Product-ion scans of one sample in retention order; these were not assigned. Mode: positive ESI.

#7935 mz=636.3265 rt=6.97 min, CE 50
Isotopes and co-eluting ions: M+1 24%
mass: 70.065 102.041 183.150 328.045 617.948
I(rel): 100 20 27 21 20

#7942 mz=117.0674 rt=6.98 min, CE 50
mass: 70.065 71.068
I(rel): 28 100

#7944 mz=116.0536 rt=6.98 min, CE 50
mass: 70.065
I(rel): 100

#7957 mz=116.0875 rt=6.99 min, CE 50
mass: 70.065
I(rel): 100

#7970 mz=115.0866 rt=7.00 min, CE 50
mass: 70.065 115.086
I(rel): 100 2

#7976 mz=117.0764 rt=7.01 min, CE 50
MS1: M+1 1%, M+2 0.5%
mass: 70.065 71.068 117.074
I(rel): 29 100 26

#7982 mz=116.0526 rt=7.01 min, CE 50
mass: 70.065
I(rel): 100

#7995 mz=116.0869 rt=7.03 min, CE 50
mass: 70.065
I(rel): 100

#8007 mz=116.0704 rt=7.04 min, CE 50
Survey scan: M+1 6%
mass: 70.065 116.071
I(rel): 100 22

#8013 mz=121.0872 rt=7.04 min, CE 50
mass: 74.078 91.054 93.070 103.054 104.058 121.086
I(rel): 100 2 2 3 9 25

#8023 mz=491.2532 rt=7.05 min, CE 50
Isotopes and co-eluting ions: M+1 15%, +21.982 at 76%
mass: 68.967 70.065 420.147 461.858 479.746
I(rel): 26 100 41 26 28

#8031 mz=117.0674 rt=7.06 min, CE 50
mass: 70.065 71.068
I(rel): 29 100

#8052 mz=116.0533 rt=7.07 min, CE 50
mass: 70.065
I(rel): 100

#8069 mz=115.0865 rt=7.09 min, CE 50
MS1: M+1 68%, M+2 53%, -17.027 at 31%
mass: 70.065 115.086
I(rel): 100 3

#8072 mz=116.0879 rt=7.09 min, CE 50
mass: 70.065
I(rel): 100

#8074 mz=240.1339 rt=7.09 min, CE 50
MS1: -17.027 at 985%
mass: 83.060 84.081 110.071 111.075 123.075 129.066 129.103 149.107 168.096 194.129 195.113 196.092 223.109 240.136
I(rel): 34 98 29 35 26 33 30 30 26 35 43 33 49 100

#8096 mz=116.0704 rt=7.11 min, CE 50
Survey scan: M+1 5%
mass: 70.065 116.070
I(rel): 100 24

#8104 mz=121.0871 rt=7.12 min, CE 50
mass: 56.049 57.053 74.078 77.039 91.054 93.070 103.054 104.057 121.085
I(rel): 2 2 100 3 2 3 4 13 31

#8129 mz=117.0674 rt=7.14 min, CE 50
mass: 70.065 71.068
I(rel): 29 100

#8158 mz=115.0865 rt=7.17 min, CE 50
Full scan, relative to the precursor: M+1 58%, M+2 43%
mass: 70.065 115.086
I(rel): 100 4

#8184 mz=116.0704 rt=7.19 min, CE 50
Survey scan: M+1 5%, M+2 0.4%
mass: 70.065 116.071
I(rel): 100 23

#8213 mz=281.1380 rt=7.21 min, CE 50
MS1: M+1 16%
mass: 70.065 71.068 72.072 72.080 95.060 124.087
I(rel): 100 35 5 2 3 4

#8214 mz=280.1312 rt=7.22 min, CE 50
mass: 70.065 71.068
I(rel): 100 37

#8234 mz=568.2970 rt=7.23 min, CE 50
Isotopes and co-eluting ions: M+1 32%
mass: 70.065 99.953 238.160 460.763 542.403
I(rel): 100 9 9 10 9

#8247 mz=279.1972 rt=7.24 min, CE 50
mass: 70.065
I(rel): 100

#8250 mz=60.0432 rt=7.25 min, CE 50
mass: 42.034 42.365 43.018 45.113 60.044
I(rel): 18 2 24 2 100

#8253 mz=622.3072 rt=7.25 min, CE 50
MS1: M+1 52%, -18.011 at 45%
mass: 70.065 107.107 352.330 593.685
I(rel): 100 22 29 28

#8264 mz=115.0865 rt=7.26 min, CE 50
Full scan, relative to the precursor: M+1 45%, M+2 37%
mass: 70.065 115.087
I(rel): 100 5

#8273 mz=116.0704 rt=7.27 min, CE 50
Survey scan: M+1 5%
mass: 70.065 116.070
I(rel): 100 23

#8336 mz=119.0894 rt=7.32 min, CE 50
mass: 56.049 56.058 72.081 73.084
I(rel): 6 20 24 100

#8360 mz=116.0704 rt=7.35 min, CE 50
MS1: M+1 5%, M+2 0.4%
mass: 70.065 116.070
I(rel): 100 23

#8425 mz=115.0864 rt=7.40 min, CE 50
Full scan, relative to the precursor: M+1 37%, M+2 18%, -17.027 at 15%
mass: 70.065 115.086
I(rel): 100 6

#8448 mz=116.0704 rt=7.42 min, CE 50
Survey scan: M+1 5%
mass: 70.065 116.071
I(rel): 100 24

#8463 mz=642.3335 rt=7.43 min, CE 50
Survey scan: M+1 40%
mass: 98.287 142.059 228.369 228.418 228.478 556.375
I(rel): 13 12 17 100 10 14

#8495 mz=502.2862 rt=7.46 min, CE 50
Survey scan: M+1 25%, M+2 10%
mass: 70.065 71.934 86.097 357.878
I(rel): 100 82 92 87

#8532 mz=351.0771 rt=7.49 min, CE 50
mass: 87.060 98.281 102.268 157.594 227.609 228.406 228.436 265.473 324.400 346.208
I(rel): 50 58 60 50 48 100 88 46 51 45

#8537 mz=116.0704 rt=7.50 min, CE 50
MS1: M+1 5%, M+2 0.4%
mass: 70.065 116.070
I(rel): 100 21

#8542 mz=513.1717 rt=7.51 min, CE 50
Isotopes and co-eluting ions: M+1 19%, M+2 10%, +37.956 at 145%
mass: 54.948 96.109 149.939 202.086 291.091 295.045 361.833
I(rel): 27 33 27 28 29 100 30

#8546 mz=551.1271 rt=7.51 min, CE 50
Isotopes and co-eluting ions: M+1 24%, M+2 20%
mass: 193.998 251.019 295.045
I(rel): 12 6 100

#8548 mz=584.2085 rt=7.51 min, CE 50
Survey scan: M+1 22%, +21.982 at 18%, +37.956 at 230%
mass: 228.038 246.172 347.246 398.952
I(rel): 74 85 78 100

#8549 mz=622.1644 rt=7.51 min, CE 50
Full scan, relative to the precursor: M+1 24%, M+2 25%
mass: 94.894 123.015 232.983 295.047 322.057 366.082 584.625
I(rel): 6 5 6 11 17 100 6

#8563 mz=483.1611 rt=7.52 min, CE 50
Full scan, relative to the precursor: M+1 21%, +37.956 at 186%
mass: 110.071 228.398 228.428 251.143 376.444
I(rel): 22 30 100 17 21

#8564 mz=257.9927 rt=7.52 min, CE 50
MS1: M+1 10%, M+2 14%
mass: 70.065 71.069 84.081 98.097 99.100 100.007 115.910 257.993
I(rel): 100 44 34 94 27 28 27 46

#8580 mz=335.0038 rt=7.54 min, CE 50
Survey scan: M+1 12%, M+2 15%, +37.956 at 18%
mass: 72.096 140.932 205.962 252.131 281.349
I(rel): 33 34 100 34 44

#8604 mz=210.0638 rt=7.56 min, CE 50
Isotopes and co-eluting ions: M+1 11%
mass: 62.029 80.035 117.061 117.887
I(rel): 87 82 87 100

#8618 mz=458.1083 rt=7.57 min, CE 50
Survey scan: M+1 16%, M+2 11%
mass: 70.065 113.970 243.917 458.110
I(rel): 25 26 100 48

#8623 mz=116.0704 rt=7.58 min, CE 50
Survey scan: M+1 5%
mass: 70.065 116.071
I(rel): 100 22

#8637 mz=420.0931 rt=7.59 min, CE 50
mass: 71.956 114.963 246.150 259.943
I(rel): 97 100 90 92

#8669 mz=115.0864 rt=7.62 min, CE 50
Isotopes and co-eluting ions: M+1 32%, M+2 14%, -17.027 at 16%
mass: 70.065 97.076 115.086
I(rel): 100 2 7

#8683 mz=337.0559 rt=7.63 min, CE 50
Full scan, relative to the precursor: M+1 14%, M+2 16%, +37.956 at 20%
mass: 94.779 94.930 208.015 228.412 337.056
I(rel): 10 15 28 100 22

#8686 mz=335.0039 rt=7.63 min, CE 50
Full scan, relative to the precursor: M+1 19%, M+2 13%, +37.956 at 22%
mass: 53.027 72.816 79.326 84.851 228.419
I(rel): 24 21 25 29 100

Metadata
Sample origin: Escherichia coli
MS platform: Thermo Orbitrap Exploris 240
Treatment: untreated growth control
Strain: clinical isolate
Time: 0 h
Material: culture supernatant
Data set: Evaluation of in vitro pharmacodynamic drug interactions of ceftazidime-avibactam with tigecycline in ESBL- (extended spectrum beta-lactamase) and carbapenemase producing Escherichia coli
